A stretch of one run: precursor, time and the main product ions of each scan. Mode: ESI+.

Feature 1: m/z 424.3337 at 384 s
95.080; 18
107.085; 15
125.126; 12
144.095; 19
149.094; 14
151.150; 12
157.045; 26
163.009; 13
175.156; 13
191.038; 12
212.916; 12
241.107; 11
245.219; 13
263.228; 12
269.172; 19
281.167; 12
281.700; 12
327.278; 12
343.176; 17
362.765; 13
389.202; 13
424.333; 100

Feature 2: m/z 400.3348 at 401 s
95.085; 5
120.084; 3
129.075; 3
144.097; 26
145.105; 2
151.145; 3
162.108; 4
192.951; 3
211.960; 2
239.230; 10
240.236; 4
257.243; 3
258.250; 3
295.186; 3
321.200; 5
331.207; 3
334.779; 3
339.214; 7
341.262; 25
341.315; 3
342.267; 6
400.335; 100

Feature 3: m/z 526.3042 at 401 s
98.982; 11
109.097; 3
124.998; 5
155.006; 19
168.004; 3
173.018; 14
179.189; 2
184.069; 57
185.069; 5
267.260; 5
268.262; 3
285.271; 3
339.282; 4
341.298; 100
342.301; 23
343.304; 8
354.294; 16
355.292; 4
421.256; 4
422.264; 3
465.226; 3
524.349; 4

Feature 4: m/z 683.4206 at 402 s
137.066; 3
140.064; 5
167.973; 3
184.069; 19
184.102; 3
196.102; 3
239.074; 5
243.112; 5
324.154; 3
339.151; 3
341.293; 3
350.185; 3
371.219; 3
375.174; 3
425.316; 6
450.199; 3
511.760; 3
546.878; 3
598.309; 3
622.020; 5
653.183; 3
683.424; 100

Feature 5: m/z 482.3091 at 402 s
98.980; 2
155.004; 5
216.054; 2
267.257; 2
310.298; 15
311.301; 4
341.293; 100
342.296; 19
343.299; 3

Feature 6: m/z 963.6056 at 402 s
216.054; 4
310.299; 5
341.292; 68
342.295; 18
343.297; 2
421.255; 7
422.258; 2
464.297; 20
465.299; 6
482.307; 100
483.310; 21
484.313; 4

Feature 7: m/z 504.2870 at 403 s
120.962; 7
136.925; 5
145.991; 6
164.003; 5
176.983; 7
192.946; 7
194.994; 21
252.905; 4
290.921; 6
308.931; 6
341.291; 40
342.297; 10
364.955; 6
443.235; 17
459.199; 7
461.246; 100
462.251; 21
463.253; 4
477.211; 11
478.206; 4
496.218; 4
504.286; 9

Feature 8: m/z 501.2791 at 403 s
109.097; 5
120.959; 11
136.926; 13
154.934; 6
192.951; 8
194.996; 12
210.960; 18
228.971; 5
272.912; 5
290.923; 18
308.933; 17
341.291; 40
342.293; 9
346.951; 6
364.956; 12
443.236; 15
459.199; 12
461.246; 100
462.252; 10
477.210; 44
478.214; 8
495.220; 12

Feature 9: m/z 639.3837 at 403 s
125.000; 2
138.924; 2
141.088; 2
157.082; 3
169.079; 2
184.065; 24
243.112; 2
265.251; 2
271.140; 2
291.218; 2
362.077; 2
367.186; 2
374.836; 2
459.441; 2
477.213; 3
505.335; 2
553.239; 2
553.272; 3
553.312; 2
624.548; 2
636.399; 2
639.385; 100

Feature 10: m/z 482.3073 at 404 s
98.979; 3
109.095; 2
155.003; 6
173.012; 2
216.053; 3
267.255; 3
310.296; 23
311.299; 5
341.291; 100
342.293; 31
343.295; 3

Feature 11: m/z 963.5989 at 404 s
155.003; 2
216.052; 6
310.296; 6
341.290; 100
342.293; 20
343.294; 3
421.252; 9
464.292; 26
465.295; 7
482.303; 98
483.306; 26
484.308; 4

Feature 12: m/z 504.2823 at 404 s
120.959; 6
136.924; 9
164.000; 3
176.984; 6
192.945; 4
194.993; 11
290.919; 6
308.929; 9
341.288; 39
342.293; 8
364.952; 3
381.280; 5
443.232; 13
444.236; 4
459.198; 4
461.242; 100
462.244; 18
463.248; 6
477.204; 10
478.209; 5
495.218; 5
504.280; 10

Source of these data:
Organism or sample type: Homo sapiens
Acquired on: maXis
Material: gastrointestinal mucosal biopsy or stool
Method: organic extract, maXis
Project: Human dataset
MassIVE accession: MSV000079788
